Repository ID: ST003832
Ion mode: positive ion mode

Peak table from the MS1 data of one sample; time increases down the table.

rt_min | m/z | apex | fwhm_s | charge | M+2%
4.04 | 409.052 | 5.9e4 | 28 | - | -
4.04 | 673.179 | 5.7e4 | 9 | - | -
4.06 | 233.046 | 1.2e5 | 48 | - | -
4.06 | 112.039 | 9.5e4 | 19 | - | -
4.06 | 486.089 | 7.9e4 | 28 | - | -
4.06 | 126.055 | 7.8e4 | 49 | - | -
4.06 | 200.075 | 7.5e4 | 18 | - | -
4.06 | 161.045 | 5.1e4 | 13 | - | -
4.09 | 257.077 | 2.9e5 | 49 | - | -
4.09 | 180.097 | 2.0e5 | 36 | - | -
4.09 | 423.141 | 1.5e5 | 25 | - | -
4.09 | 481.195 | 1.4e5 | 24 | - | -
4.09 | 87.399 | 1.3e5 | 24 | - | -
4.09 | 204.050 | 1.1e5 | 30 | - | -
4.09 | 674.174 | 9.8e4 | 19 | - | -
4.09 | 143.154 | 9.7e4 | 37 | - | -
4.09 | 506.172 | 9.0e4 | 48 | - | -
4.09 | 222.061 | 8.8e4 | 27 | - | -
4.09 | 656.164 | 7.2e4 | 15 | - | -
4.09 | 287.056 | 5.3e4 | 24 | - | -
4.11 | 437.108 | 5.1e5 | 51 | - | -
4.11 | 461.070 | 4.3e5 | 52 | - | -
4.11 | 347.077 | 2.3e5 | 67 | - | -
4.11 | 509.071 | 1.8e5 | 46 | - | -
4.11 | 137.035 | 1.4e5 | 24 | - | -
4.11 | 477.044 | 1.1e5 | 42 | - | -
4.11 | 586.225 | 9.8e4 | 30 | - | -
4.11 | 574.178 | 7.2e4 | 16 | - | -
4.11 | 160.097 | 6.7e4 | 6 | - | -
4.11 | 568.149 | 5.5e4 | 12 | - | -
4.11 | 415.211 | 5.2e4 | 10 | - | -
4.14 | 439.108 | 3.3e5 | 54 | - | -
4.14 | 167.045 | 1.9e5 | 21 | - | -
4.14 | 530.078 | 1.4e5 | 24 | - | -
4.14 | 388.073 | 1.3e5 | 39 | - | -
4.14 | 460.074 | 1.2e5 | 48 | - | -
4.14 | 421.077 | 1.0e5 | 36 | - | -
4.16 | 173.092 | 2.7e5 | 16 | - | -
4.16 | 453.103 | 1.2e5 | 33 | - | -
4.16 | 618.167 | 1.2e5 | 34 | - | -
4.16 | 514.083 | 6.9e4 | 42 | - | -
4.19 | 522.087 | 1.6e5 | 37 | - | -
4.19 | 87.399 | 1.4e5 | 7 | - | -
4.19 | 462.075 | 1.0e5 | 45 | - | -
4.19 | 115.087 | 9.1e4 | 13 | - | -
4.19 | 616.152 | 8.7e4 | 15 | - | -
4.19 | 520.188 | 8.1e4 | 57 | - | -
4.19 | 608.057 | 6.3e4 | 12 | - | -
4.19 | 160.061 | 6.2e4 | 10 | - | -
4.19 | 286.079 | 5.9e4 | 12 | - | -
4.21 | 718.165 | 1.4e5 | 13 | - | -
4.21 | 632.147 | 1.2e5 | 18 | - | -
4.21 | 447.034 | 1.1e5 | 16 | - | -
4.21 | 137.046 | 9.0e4 | 9 | - | -
4.21 | 191.066 | 8.8e4 | 24 | - | -
4.21 | 586.142 | 8.6e4 | 13 | - | -
4.21 | 795.571 | 6.1e4 | 16 | - | -
4.24 | 486.126 | 4.1e5 | 24 | - | -
4.24 | 431.060 | 3.8e5 | 22 | - | -
4.24 | 422.022 | 1.3e5 | 21 | - | -
4.24 | 382.079 | 1.2e5 | 12 | - | -
4.24 | 141.066 | 9.5e4 | 128 | - | -
4.24 | 262.092 | 8.0e4 | 15 | - | -
4.24 | 859.602 | 7.5e4 | 21 | - | -
4.26 | 521.084 | 4.8e5 | 37 | - | -
4.26 | 569.210 | 1.6e5 | 45 | - | -
4.26 | 485.129 | 1.1e5 | 16 | - | -
4.26 | 700.153 | 1.0e5 | 16 | - | -
4.26 | 612.138 | 9.2e4 | 7 | - | -
4.26 | 430.063 | 9.0e4 | 19 | - | -
4.26 | 193.090 | 8.5e4 | 12 | - | -
4.26 | 723.119 | 8.0e4 | 15 | - | -
4.26 | 172.061 | 6.6e4 | 37 | - | -
4.26 | 185.056 | 6.2e4 | 7 | - | -
4.29 | 454.100 | 3.7e5 | 25 | - | -
4.29 | 344.045 | 3.6e5 | 27 | - | -
4.29 | 491.024 | 3.3e5 | 24 | - | -
4.29 | 468.115 | 3.0e5 | 61 | - | -
4.29 | 384.119 | 2.1e5 | 34 | - | -
4.29 | 261.000 | 1.8e5 | 22 | - | -
4.29 | 330.118 | 1.3e5 | 27 | - | -
4.29 | 574.068 | 1.1e5 | 28 | - | -
4.29 | 143.034 | 1.1e5 | 69 | - | -
4.29 | 193.083 | 1.1e5 | 15 | - | -
4.29 | 343.048 | 8.8e4 | 40 | - | -
4.29 | 227.103 | 7.8e4 | 40 | - | -
4.29 | 128.034 | 7.5e4 | 12 | - | -
4.29 | 412.112 | 6.3e4 | 12 | - | -
4.31 | 505.168 | 4.5e5 | 52 | - | -
4.31 | 587.222 | 3.1e5 | 40 | - | -
4.31 | 184.073 | 2.3e5 | 46 | - | -
4.31 | 718.537 | 2.1e5 | 46 | - | -
4.31 | 412.089 | 1.8e5 | 21 | - | -
4.31 | 215.139 | 1.5e5 | 39 | - | -
4.31 | 529.170 | 1.4e5 | 28 | - | -
4.31 | 384.772 | 1.3e5 | 39 | - | -
4.31 | 450.141 | 1.2e5 | 13 | - | -
4.31 | 261.108 | 1.0e5 | 24 | - | -
4.31 | 440.084 | 1.0e5 | 15 | - | -
4.31 | 301.102 | 8.2e4 | 30 | - | -
4.31 | 354.102 | 6.4e4 | 6 | - | -
4.31 | 812.542 | 5.9e4 | 15 | - | -
4.34 | 241.154 | 3.6e5 | 42 | - | -
4.34 | 474.053 | 3.1e5 | 27 | - | -
4.34 | 311.037 | 2.5e5 | 33 | - | -
4.34 | 792.589 | 2.4e5 | 39 | - | -
4.34 | 750.540 | 2.2e5 | 37 | - | -
4.34 | 774.635 | 1.5e5 | 43 | - | -
4.34 | 512.142 | 1.3e5 | 60 | - | -
4.34 | 266.067 | 1.0e5 | 24 | - | -
4.34 | 210.055 | 8.5e4 | 12 | - | -
4.34 | 484.147 | 7.5e4 | 37 | - | -
4.34 | 280.102 | 7.4e4 | 60 | - | -
4.36 | 206.048 | 3.3e5 | 54 | - | -
4.36 | 835.603 | 2.7e5 | 40 | - | -
4.36 | 830.569 | 2.2e5 | 34 | 1 | -
4.36 | 556.131 | 2.0e5 | 19 | - | -
4.36 | 510.124 | 2.0e5 | 31 | - | -
4.36 | 336.109 | 1.7e5 | 81 | - | -
4.36 | 600.121 | 1.6e5 | 34 | - | -
4.36 | 84.620 | 1.5e5 | 27 | - | -
4.36 | 800.614 | 1.3e5 | 37 | - | -
4.36 | 278.087 | 1.2e5 | 40 | - | -
4.36 | 569.174 | 9.4e4 | 16 | - | -
4.36 | 310.094 | 8.5e4 | 27 | - | -
4.36 | 306.081 | 8.3e4 | 21 | - | -
4.36 | 158.190 | 7.9e4 | 55 | - | -
4.39 | 424.089 | 4.7e5 | 49 | 1 | -
4.39 | 790.621 | 4.2e5 | 36 | - | -
4.39 | 724.526 | 4.1e5 | 39 | - | -
4.39 | 780.552 | 4.0e5 | 42 | - | -
4.39 | 797.623 | 3.2e5 | 46 | - | -
4.39 | 766.536 | 3.1e5 | 42 | - | -
4.39 | 467.132 | 2.5e5 | 19 | - | -
4.39 | 376.259 | 2.4e5 | 42 | - | -
4.39 | 796.582 | 2.3e5 | 31 | - | -
4.39 | 773.586 | 2.2e5 | 40 | - | -
4.39 | 441.140 | 2.1e5 | 24 | - | -
4.39 | 189.039 | 1.6e5 | 90 | - | -
4.39 | 155.045 | 1.5e5 | 30 | - | -
4.39 | 447.092 | 1.3e5 | 33 | - | -
4.39 | 90.066 | 1.2e5 | 42 | - | -
4.39 | 271.064 | 1.1e5 | 31 | - | -
4.39 | 527.153 | 8.5e4 | 15 | - | -
4.39 | 466.135 | 7.5e4 | 10 | - | -
4.41 | 245.095 | 3.6e5 | 39 | - | -
4.41 | 814.631 | 2.9e5 | 45 | 1 | -
4.41 | 636.193 | 2.4e5 | 25 | 1 | -
4.41 | 775.602 | 2.2e5 | 42 | - | -
4.41 | 627.533 | 1.3e5 | 34 | - | -
4.41 | 583.188 | 1.2e5 | 16 | - | -
4.41 | 423.092 | 1.2e5 | 33 | - | -
4.41 | 87.623 | 1.1e5 | 49 | - | -
4.41 | 87.511 | 9.7e4 | 45 | - | -
4.41 | 860.612 | 9.5e4 | 42 | - | -
4.41 | 658.144 | 8.5e4 | 15 | - | -
4.41 | 187.041 | 7.9e4 | 54 | - | -
4.43 | 646.221 | 3.7e5 | 21 | - | -
4.43 | 574.157 | 2.9e5 | 22 | - | -
4.43 | 166.093 | 1.4e5 | 15 | - | -
4.43 | 129.109 | 1.0e5 | 16 | - | -
4.43 | 811.667 | 1.0e5 | 49 | - | -
4.43 | 573.161 | 8.5e4 | 15 | - | -
4.43 | 187.180 | 7.0e4 | 7 | - | -
4.46 | 806.568 | 5.1e5 | 40 | 1 | -
4.46 | 584.184 | 4.9e5 | 21 | - | -
4.46 | 540.195 | 4.8e5 | 18 | - | -
4.46 | 836.614 | 4.5e5 | 49 | 1 | -
4.46 | 744.553 | 4.5e5 | 40 | - | -
4.46 | 84.508 | 4.2e5 | 42 | - | -
4.46 | 627.176 | 3.6e5 | 21 | - | -
4.46 | 790.560 | 3.6e5 | 40 | - | -
4.46 | 111.081 | 3.5e5 | 22 | - | -
4.46 | 744.589 | 3.4e5 | 40 | - | -
4.46 | 704.524 | 3.1e5 | 28 | 1 | -
4.46 | 618.183 | 2.8e5 | 19 | - | -
4.46 | 368.099 | 2.7e5 | 27 | - | -
4.46 | 140.079 | 2.7e5 | 25 | - | -
4.46 | 347.108 | 2.6e5 | 25 | - | -
4.46 | 833.588 | 2.6e5 | 28 | - | -
4.46 | 556.189 | 2.6e5 | 18 | - | -
4.46 | 705.581 | 2.5e5 | 46 | - | -
4.46 | 261.071 | 2.4e5 | 39 | - | -
4.46 | 904.590 | 2.3e5 | 34 | 1 | -
4.46 | 87.399 | 2.2e5 | 34 | - | -
4.46 | 858.598 | 2.1e5 | 28 | - | -
4.46 | 617.150 | 2.1e5 | 19 | - | -
4.46 | 394.289 | 2.1e5 | 33 | - | -
4.46 | 604.168 | 2.1e5 | 19 | - | -
4.46 | 725.530 | 2.0e5 | 36 | - | -
4.46 | 309.098 | 2.0e5 | 21 | - | -
4.46 | 511.158 | 1.9e5 | 54 | - | -
4.46 | 767.539 | 1.8e5 | 37 | - | -
4.46 | 794.567 | 1.8e5 | 34 | 1 | -
4.46 | 216.087 | 1.7e5 | 103 | - | -
4.46 | 716.557 | 1.7e5 | 42 | - | -
4.46 | 600.216 | 1.7e5 | 24 | - | -
4.46 | 748.577 | 1.6e5 | 39 | - | -
4.46 | 780.588 | 1.6e5 | 31 | - | -
4.46 | 295.118 | 1.6e5 | 19 | - | -
